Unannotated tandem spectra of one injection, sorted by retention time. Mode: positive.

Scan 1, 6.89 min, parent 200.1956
49.927 : 8.20
98.973 : 100.00
101.948 : 9.75
114.946 : 8.20
116.104 : 10.20
116.990 : 13.96
118.965 : 9.75
120.950 : 9.31
123.911 : 8.42
126.963 : 9.09
130.062 : 13.53
133.074 : 10.20
134.956 : 11.98
136.026 : 11.53
139.060 : 11.98
143.108 : 12.87
145.079 : 18.18
148.010 : 15.08
152.962 : 9.09
157.064 : 9.09
158.098 : 7.76
158.977 : 9.98
159.973 : 10.20
160.097 : 8.20
161.095 : 10.86
169.074 : 10.20
171.998 : 8.20
174.106 : 10.42
176.035 : 9.09
176.986 : 7.54
177.015 : 11.31
177.094 : 7.76
177.985 : 12.19
185.109 : 10.20
193.022 : 9.53
200.198 : 11.75

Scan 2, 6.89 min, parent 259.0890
97.065 : 25.84
98.974 : 100.00
102.029 : 35.94
103.013 : 27.52
108.063 : 25.84
129.047 : 29.76
131.057 : 29.76
132.965 : 37.08
133.078 : 33.13
133.960 : 30.35
136.922 : 32.02
140.002 : 26.41
144.073 : 26.41
146.049 : 24.15
146.090 : 28.65
149.049 : 28.65
173.137 : 24.72
180.979 : 24.72
181.073 : 25.84
189.110 : 26.96
193.049 : 25.84
194.084 : 65.14
194.927 : 25.28
198.993 : 28.09
199.081 : 29.20
222.910 : 36.53
223.082 : 24.72
228.866 : 27.52
229.052 : 47.74
230.059 : 48.30
231.042 : 49.44
231.062 : 56.74
232.086 : 37.08
238.988 : 28.65
241.068 : 25.28
257.170 : 33.71

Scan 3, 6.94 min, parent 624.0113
475.990 : 4.55
477.988 : 5.09
540.004 : 14.54
558.012 : 4.94
622.029 : 100.00

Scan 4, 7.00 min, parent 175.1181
98.972 : 7.18
104.047 : 4.99
119.059 : 10.15
131.060 : 28.37
132.069 : 100.00
133.071 : 17.18
145.076 : 15.25
146.084 : 7.29
159.089 : 6.31

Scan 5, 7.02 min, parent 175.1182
98.976 : 4.28
119.060 : 8.84
131.060 : 32.98
132.069 : 100.00
133.073 : 11.92
145.076 : 15.82
146.083 : 5.21
159.093 : 4.05

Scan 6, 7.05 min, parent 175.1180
98.975 : 5.02
104.046 : 4.82
119.061 : 7.48
131.061 : 24.49
132.068 : 100.00
133.071 : 11.51
145.078 : 19.97
146.084 : 5.54
159.093 : 5.54

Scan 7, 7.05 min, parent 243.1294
65.918 : 14.70
97.120 : 13.73
98.974 : 100.00
99.972 : 14.38
99.990 : 14.70
100.981 : 13.42
102.961 : 15.01
107.094 : 14.06
140.006 : 24.60
153.035 : 11.18
156.887 : 16.30
157.012 : 15.65
157.074 : 12.46
157.905 : 14.38
158.015 : 23.33
158.095 : 25.88
158.998 : 19.81
159.095 : 17.57
159.878 : 15.65
167.083 : 14.06
169.094 : 15.33
173.064 : 11.82
174.994 : 13.10
177.002 : 11.18
177.023 : 15.01
183.002 : 11.50
183.084 : 13.42
185.103 : 15.33
186.079 : 24.60
194.905 : 15.65
197.113 : 14.06
200.981 : 11.18
202.945 : 15.65
214.150 : 13.42
223.177 : 15.65
241.187 : 14.06

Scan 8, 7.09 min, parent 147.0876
119.060 : 17.80
131.061 : 43.41
132.068 : 100.00
133.071 : 9.56

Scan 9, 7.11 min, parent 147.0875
104.048 : 4.19
119.061 : 8.97
131.061 : 56.64
132.069 : 100.00
133.071 : 11.00

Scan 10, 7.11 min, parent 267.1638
87.980 : 7.14
98.984 : 100.00
123.011 : 9.52
127.962 : 9.89
129.845 : 6.04
137.130 : 7.51
140.975 : 10.07
145.013 : 9.16
149.906 : 8.79
151.113 : 11.54
162.119 : 5.68
164.992 : 8.79
167.035 : 6.59
167.914 : 9.70
168.929 : 9.16
175.152 : 6.04
176.925 : 7.14
184.985 : 6.77
187.030 : 4.39
197.077 : 6.41
197.120 : 9.16
200.996 : 6.77
203.017 : 7.87
206.228 : 4.76
209.923 : 6.23
212.941 : 6.96
217.114 : 8.61
221.002 : 6.41
222.106 : 6.59
223.139 : 8.42
229.210 : 6.04
235.106 : 6.77
238.152 : 6.23
250.106 : 8.42
251.080 : 5.49
254.165 : 10.62

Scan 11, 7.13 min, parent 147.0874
104.049 : 5.36
119.062 : 15.86
131.060 : 48.78
132.069 : 100.00
133.071 : 9.08

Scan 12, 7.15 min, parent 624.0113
475.997 : 4.54
477.989 : 9.81
540.005 : 13.65
558.013 : 6.43
622.029 : 100.00

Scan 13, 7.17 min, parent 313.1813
98.979 : 17.63
111.983 : 11.35
117.069 : 11.83
135.109 : 12.32
147.056 : 12.08
179.119 : 12.08
183.101 : 12.08
184.101 : 12.32
184.925 : 14.01
196.115 : 11.11
197.111 : 11.35
200.115 : 12.08
209.109 : 13.05
211.121 : 11.11
211.149 : 12.08
213.107 : 12.32
223.009 : 21.02
225.105 : 16.19
237.136 : 17.63
239.116 : 12.32
242.100 : 13.05
253.168 : 32.37
254.178 : 11.60
256.131 : 14.01
262.156 : 11.60
265.141 : 12.32
266.150 : 18.36
267.183 : 44.68
268.189 : 11.60
280.157 : 24.63
281.160 : 16.66
284.081 : 11.35
288.097 : 11.35
295.182 : 100.00
296.181 : 20.04
298.123 : 39.84

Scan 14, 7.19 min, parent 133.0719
51.017 : 16.60
66.926 : 22.42
75.969 : 20.64
92.049 : 100.00
93.053 : 19.74
93.861 : 17.94
105.070 : 22.88
116.044 : 18.38
117.071 : 26.45
118.052 : 57.42
119.124 : 10.32
120.059 : 21.98
131.061 : 58.30

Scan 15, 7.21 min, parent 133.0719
54.083 : 24.27
92.048 : 100.00
93.051 : 32.85
104.046 : 28.56
106.067 : 29.27
117.038 : 40.69
118.053 : 75.69
119.063 : 30.00
119.078 : 25.00
119.132 : 15.00
131.057 : 30.00

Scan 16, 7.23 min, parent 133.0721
60.040 : 32.09
86.122 : 39.02
91.044 : 35.87
92.047 : 84.29
93.050 : 32.71
94.912 : 27.68
100.949 : 15.10
106.064 : 32.09
117.045 : 27.68
118.053 : 28.30
131.062 : 100.00

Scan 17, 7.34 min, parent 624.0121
455.989 : 5.87
477.990 : 8.53
540.005 : 16.00
558.013 : 5.69
622.029 : 100.00

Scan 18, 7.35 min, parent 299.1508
59.888 : 53.50
98.973 : 62.79
130.978 : 46.53
161.014 : 74.42
165.074 : 40.71
171.055 : 51.16
172.909 : 48.84
177.031 : 50.00
186.082 : 47.69
188.092 : 40.71
192.873 : 84.90
194.908 : 62.79
194.997 : 46.53
198.996 : 50.00
202.867 : 38.37
203.017 : 40.71
208.987 : 50.00
210.921 : 45.34
215.958 : 67.48
216.965 : 48.84
217.886 : 47.69
218.885 : 47.69
221.200 : 43.03
223.008 : 40.71
235.890 : 55.82
235.985 : 45.34
237.031 : 75.58
256.163 : 46.53
257.167 : 60.48
271.109 : 100.00
277.696 : 51.16
277.978 : 66.26
291.011 : 44.18
292.983 : 46.53
297.107 : 63.95
297.173 : 51.16

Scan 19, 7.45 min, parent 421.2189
84.874 : 12.50
141.096 : 13.99
146.985 : 95.56
156.975 : 11.31
166.085 : 17.55
166.999 : 11.61
184.889 : 14.88
201.094 : 12.20
204.191 : 16.97
211.016 : 13.39
211.106 : 18.46
211.881 : 11.90
221.058 : 41.06
223.061 : 13.10
241.196 : 16.37
249.068 : 13.10
252.981 : 12.20
256.955 : 13.10
265.019 : 11.61
279.026 : 11.61
315.955 : 13.70
320.310 : 12.50
321.026 : 11.61
321.143 : 100.00
322.152 : 15.48
326.917 : 12.20
332.833 : 13.10
341.215 : 12.20
343.227 : 15.17
352.690 : 12.79
359.188 : 17.55
364.685 : 13.70
378.426 : 14.28
403.057 : 16.37
407.886 : 15.17
419.335 : 12.20

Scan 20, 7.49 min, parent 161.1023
55.010 : 8.04
55.929 : 5.51
67.014 : 7.14
93.050 : 10.57
101.970 : 6.40
103.040 : 4.17
104.050 : 9.08
107.050 : 5.95
117.051 : 7.89
117.963 : 6.70
119.063 : 18.75
120.063 : 5.36
124.082 : 4.61
131.060 : 63.23
131.986 : 5.95
132.067 : 100.00
133.066 : 10.12
133.081 : 5.65
133.939 : 4.02
143.054 : 5.51
143.856 : 6.40
145.078 : 34.23
146.018 : 5.51
146.082 : 28.71
159.082 : 5.06
159.102 : 6.25

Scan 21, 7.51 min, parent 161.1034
45.072 : 5.11
47.979 : 5.71
92.053 : 6.30
93.082 : 7.96
98.977 : 4.80
117.955 : 4.65
119.059 : 7.51
131.060 : 50.73
132.068 : 100.00
133.072 : 12.92
133.167 : 5.55
134.098 : 5.11
139.006 : 8.26
145.075 : 27.32
146.084 : 7.35
147.094 : 7.06
156.044 : 5.26
156.066 : 5.86
159.092 : 7.81

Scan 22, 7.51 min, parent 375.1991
109.101 : 13.13
132.069 : 13.38
137.025 : 14.39
141.985 : 15.15
147.094 : 10.10
147.111 : 13.38
153.964 : 10.10
159.850 : 9.09
175.950 : 9.09
189.970 : 9.34
196.137 : 10.10
201.072 : 10.86
205.083 : 100.00
206.099 : 17.18
207.080 : 8.33
211.074 : 12.62
215.100 : 10.61
220.987 : 9.85
245.160 : 11.36
250.872 : 9.34
253.886 : 9.59
254.853 : 9.09
271.045 : 9.09
273.128 : 9.85
274.128 : 9.85
276.937 : 8.84
294.209 : 10.10
295.913 : 9.34
315.163 : 10.86
315.238 : 10.61
334.904 : 9.59
348.130 : 12.37
351.145 : 8.59
356.265 : 11.61
371.970 : 9.85
373.120 : 20.70

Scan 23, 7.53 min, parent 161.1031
57.946 : 7.71
59.020 : 5.71
92.047 : 7.10
102.041 : 8.03
104.050 : 8.33
104.991 : 8.18
116.057 : 4.17
119.061 : 12.35
119.859 : 5.25
131.059 : 37.35
132.069 : 100.00
133.074 : 12.19
138.840 : 7.10
145.076 : 6.95
146.082 : 20.21
157.019 : 5.40
157.077 : 5.87

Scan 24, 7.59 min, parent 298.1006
87.935 : 100.00
116.991 : 65.59
141.065 : 71.86
159.036 : 51.54
169.102 : 54.68
172.058 : 75.00
180.982 : 70.32
182.091 : 67.18
184.077 : 67.18
192.914 : 56.23
193.907 : 68.73
194.078 : 71.86
198.906 : 62.50
198.995 : 76.54
199.996 : 85.91
200.990 : 53.14
203.053 : 53.14
206.191 : 60.91
208.997 : 53.14
210.225 : 51.54
210.883 : 51.54
211.140 : 65.59
213.894 : 82.82
214.980 : 81.23
216.894 : 64.04
216.944 : 76.54
224.054 : 59.36
226.972 : 64.04
237.898 : 75.00
239.052 : 59.36
252.883 : 59.36
256.927 : 57.82
271.093 : 85.91
273.138 : 89.04
274.992 : 60.91
281.076 : 56.23

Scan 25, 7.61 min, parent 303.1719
91.052 : 13.72
118.054 : 11.72
118.998 : 24.19
119.159 : 13.22
121.013 : 100.00
122.010 : 11.97
123.011 : 20.20
123.076 : 11.47
126.868 : 10.97
132.958 : 11.47
137.008 : 91.75
138.009 : 31.67
138.987 : 10.72
153.002 : 49.12
154.973 : 10.72
155.010 : 12.47
171.014 : 23.69
183.088 : 10.72
184.882 : 14.21
185.101 : 12.96
198.083 : 12.72
205.115 : 15.21
209.082 : 10.72
211.103 : 11.22
212.240 : 38.40
219.089 : 11.22
219.871 : 11.22
220.981 : 12.96
221.071 : 11.72
221.110 : 13.22
224.117 : 11.97
232.103 : 12.96
237.097 : 11.97
237.117 : 16.71
284.299 : 14.97
295.031 : 11.97

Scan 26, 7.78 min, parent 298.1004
75.995 : 43.79
96.990 : 49.41
119.083 : 67.40
124.004 : 43.79
124.892 : 53.93
130.046 : 56.17
140.893 : 58.40
143.058 : 66.26
144.958 : 49.41
147.116 : 57.26
156.895 : 42.67
157.034 : 41.55
163.146 : 38.20
182.118 : 43.79
188.889 : 53.93
190.008 : 38.20
193.038 : 40.43
193.887 : 40.43
197.943 : 42.67
198.991 : 100.00
199.038 : 44.93
199.895 : 41.55
200.997 : 40.43
208.988 : 79.73
212.851 : 44.93
217.088 : 41.55
217.956 : 50.55
228.088 : 67.40
233.940 : 46.03
243.140 : 56.17
250.913 : 41.55
258.987 : 46.03
267.837 : 39.32
280.286 : 41.55
281.079 : 41.55
282.204 : 43.79

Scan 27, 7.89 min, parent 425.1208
104.993 : 12.12
151.960 : 10.47
182.905 : 9.64
182.948 : 12.12
207.140 : 10.19
212.901 : 11.02
229.005 : 13.22
230.956 : 9.92
231.004 : 12.12
235.753 : 12.95
235.988 : 12.95
248.911 : 12.40
254.936 : 12.40
262.986 : 15.43
265.026 : 11.02
276.954 : 14.05
286.900 : 15.43
300.163 : 11.57
317.200 : 11.02
323.121 : 9.64
326.896 : 9.92
327.184 : 10.47
336.194 : 11.02
337.223 : 14.33
337.848 : 10.47
339.685 : 10.47
340.312 : 12.40
343.134 : 100.00
343.987 : 10.19
344.133 : 27.27
345.125 : 20.67
386.183 : 11.57
395.144 : 13.22
400.168 : 14.05
402.195 : 11.02
406.281 : 11.30

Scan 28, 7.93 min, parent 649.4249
115.068 : 74.61
159.074 : 69.82
211.991 : 79.34
219.096 : 68.24
239.178 : 60.31
240.935 : 68.24
246.988 : 61.88
262.974 : 53.94
291.102 : 71.40
304.971 : 71.40
325.136 : 87.28
329.007 : 65.09
330.075 : 53.94
340.866 : 63.51
345.109 : 57.15
346.129 : 68.24
370.304 : 63.51
373.025 : 69.82
390.328 : 61.88
420.921 : 55.57
462.964 : 69.82
476.809 : 63.51
478.091 : 76.18
481.912 : 63.51
487.547 : 88.91
489.243 : 57.15
519.129 : 57.15
529.827 : 68.24
563.192 : 55.57
566.098 : 66.67
613.208 : 65.09
614.780 : 68.24
631.443 : 57.15
646.816 : 79.34
647.484 : 100.00
647.540 : 58.73

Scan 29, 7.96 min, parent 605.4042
177.113 : 88.71
213.229 : 64.54
228.966 : 75.83
245.048 : 70.98
278.877 : 82.27
313.127 : 61.32
317.038 : 56.46
320.934 : 53.24
326.965 : 59.68
337.205 : 77.41
340.125 : 67.76
343.133 : 96.78
347.237 : 54.83
351.120 : 59.68
359.263 : 61.32
366.148 : 100.00
367.215 : 70.98
425.019 : 74.20
431.215 : 69.34
432.162 : 66.12
437.249 : 69.34
439.168 : 83.90
446.180 : 67.76
460.973 : 66.12
471.527 : 67.76
478.992 : 88.71
489.776 : 61.32
523.188 : 85.49
526.263 : 79.05
533.096 : 69.34
543.959 : 79.05
547.066 : 69.34
560.049 : 77.41
563.853 : 66.12
579.041 : 59.68
583.356 : 67.76

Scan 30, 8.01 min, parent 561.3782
147.094 : 44.09
177.163 : 47.30
184.885 : 40.85
203.110 : 53.78
220.976 : 46.25
231.098 : 53.78
232.928 : 43.01
250.935 : 48.38
256.947 : 52.70
273.106 : 43.01
274.936 : 64.52
298.817 : 39.77
299.051 : 45.17
300.694 : 44.09
310.304 : 53.78
312.139 : 60.23
313.134 : 37.64
320.108 : 38.72
321.229 : 41.93
329.035 : 81.70
329.956 : 37.64
332.972 : 39.77
345.989 : 47.30
350.297 : 37.64
390.203 : 46.25
395.277 : 47.30
433.216 : 50.54
465.733 : 39.77
473.658 : 38.72
476.154 : 36.56
479.780 : 45.17
490.916 : 39.77
501.120 : 49.46
501.231 : 36.56
511.397 : 37.64
559.523 : 100.00

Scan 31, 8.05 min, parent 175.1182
119.060 : 6.84
131.062 : 26.71
132.069 : 100.00
133.071 : 7.21
145.079 : 12.54
158.089 : 5.00

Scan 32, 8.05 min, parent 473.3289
146.081 : 52.92
149.023 : 64.72
167.071 : 55.90
180.963 : 60.28
205.082 : 55.90
224.948 : 55.90
257.923 : 51.49
261.114 : 50.00
262.961 : 52.92
275.104 : 95.61
277.116 : 54.44
278.084 : 64.72
283.090 : 54.44
308.087 : 58.82
311.138 : 61.79
319.955 : 52.92
322.157 : 80.90
327.177 : 51.49
327.673 : 80.90
336.986 : 83.82
343.191 : 55.90
352.940 : 58.82
355.204 : 54.44
372.907 : 58.82
383.292 : 69.10
384.087 : 66.18
390.364 : 69.10
401.251 : 100.00
401.450 : 76.46
412.296 : 57.36
413.156 : 66.18
413.197 : 77.92
418.192 : 61.79
452.025 : 51.49
457.096 : 69.10
467.184 : 57.36

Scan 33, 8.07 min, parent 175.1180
98.973 : 5.17
119.056 : 5.30
131.061 : 25.73
132.068 : 100.00
133.073 : 5.96
145.076 : 10.46
146.083 : 4.99

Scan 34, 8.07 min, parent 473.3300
135.095 : 79.35
159.099 : 61.89
193.080 : 57.14
215.111 : 77.79
246.929 : 57.14
251.941 : 52.37
252.993 : 71.43
259.170 : 57.14
266.926 : 76.17
267.020 : 61.89
274.985 : 63.50
275.127 : 55.55
311.299 : 61.89
314.853 : 76.17
321.004 : 63.50
343.124 : 61.89
344.079 : 58.73
349.166 : 65.07
350.989 : 53.96
351.130 : 100.00
355.125 : 68.25
355.215 : 52.37
374.144 : 71.43
384.956 : 63.50
392.176 : 77.79
403.140 : 69.87
405.372 : 88.90
406.686 : 66.69
413.063 : 60.32
429.288 : 53.96
430.930 : 53.96
432.260 : 65.07
454.853 : 77.79
459.500 : 92.08
470.728 : 96.82
471.237 : 55.55

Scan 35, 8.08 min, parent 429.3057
104.992 : 61.93
107.084 : 60.73
115.965 : 55.96
124.865 : 64.29
136.918 : 41.67
150.978 : 63.13
169.037 : 57.16
176.951 : 50.00
184.974 : 48.83
186.997 : 66.69
198.901 : 45.24
215.021 : 58.36
223.043 : 46.44
224.123 : 47.64
257.029 : 52.40
262.982 : 100.00
263.988 : 60.73
267.176 : 47.64
282.154 : 71.42
296.703 : 59.53
301.376 : 47.64
310.205 : 46.44
313.123 : 48.83
324.731 : 78.62
333.098 : 48.83
339.245 : 54.76
343.113 : 46.44
344.119 : 48.83
345.242 : 50.00
346.118 : 54.76
346.249 : 54.76
347.058 : 48.83
355.136 : 66.69
360.142 : 54.76
378.151 : 58.36
391.846 : 42.87

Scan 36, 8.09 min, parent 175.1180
104.049 : 7.31
119.060 : 13.83
131.061 : 27.00
132.068 : 100.00
133.072 : 20.36
145.076 : 24.82
146.086 : 6.75
159.092 : 8.09

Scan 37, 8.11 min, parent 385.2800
111.044 : 46.15
121.096 : 57.67
131.067 : 67.92
140.966 : 60.22
192.911 : 56.40
194.974 : 57.67
208.944 : 58.96
213.001 : 48.71
214.008 : 51.26
224.043 : 55.11
229.020 : 58.96
237.012 : 67.92
241.037 : 47.41
242.146 : 57.67
242.955 : 50.00
243.203 : 57.67
255.063 : 57.67
257.055 : 100.00
261.139 : 53.85
277.004 : 61.52
280.017 : 55.11
281.964 : 50.00
286.921 : 46.15
297.962 : 62.81
301.077 : 60.22
305.833 : 58.96
313.943 : 53.85
318.963 : 48.71
335.145 : 48.71
338.770 : 50.00
343.136 : 87.19
343.232 : 51.26
344.123 : 58.96
361.941 : 70.51
365.046 : 58.96
383.137 : 46.15

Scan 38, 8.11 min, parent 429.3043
105.000 : 62.05
166.932 : 50.64
172.972 : 48.11
174.209 : 45.58
181.026 : 62.05
182.951 : 55.70
184.887 : 30.38
187.003 : 58.21
212.101 : 45.58
213.020 : 46.83
216.064 : 36.70
218.882 : 50.64
229.122 : 34.17
233.979 : 55.70
256.912 : 41.76
262.980 : 100.00
266.917 : 44.30
270.826 : 58.21
285.118 : 40.51
285.212 : 84.81
301.187 : 41.76
309.180 : 58.21
314.197 : 35.45
317.927 : 43.04
327.000 : 54.42
333.015 : 32.92
336.067 : 43.04
341.142 : 32.92
341.237 : 43.04
345.146 : 37.98
356.254 : 26.59
369.914 : 34.17
375.692 : 73.40
390.240 : 46.83
413.161 : 32.92
425.294 : 56.98

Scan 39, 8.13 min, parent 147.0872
119.060 : 11.93
131.061 : 45.58
132.069 : 100.00
133.071 : 11.14

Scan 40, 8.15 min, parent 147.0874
119.062 : 10.49
131.061 : 44.73
132.069 : 100.00
133.071 : 8.14

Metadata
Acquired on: impact
Extract: aerosol headspace collection
Material: sea spray aerosol
Method: injection 10 uL
Title: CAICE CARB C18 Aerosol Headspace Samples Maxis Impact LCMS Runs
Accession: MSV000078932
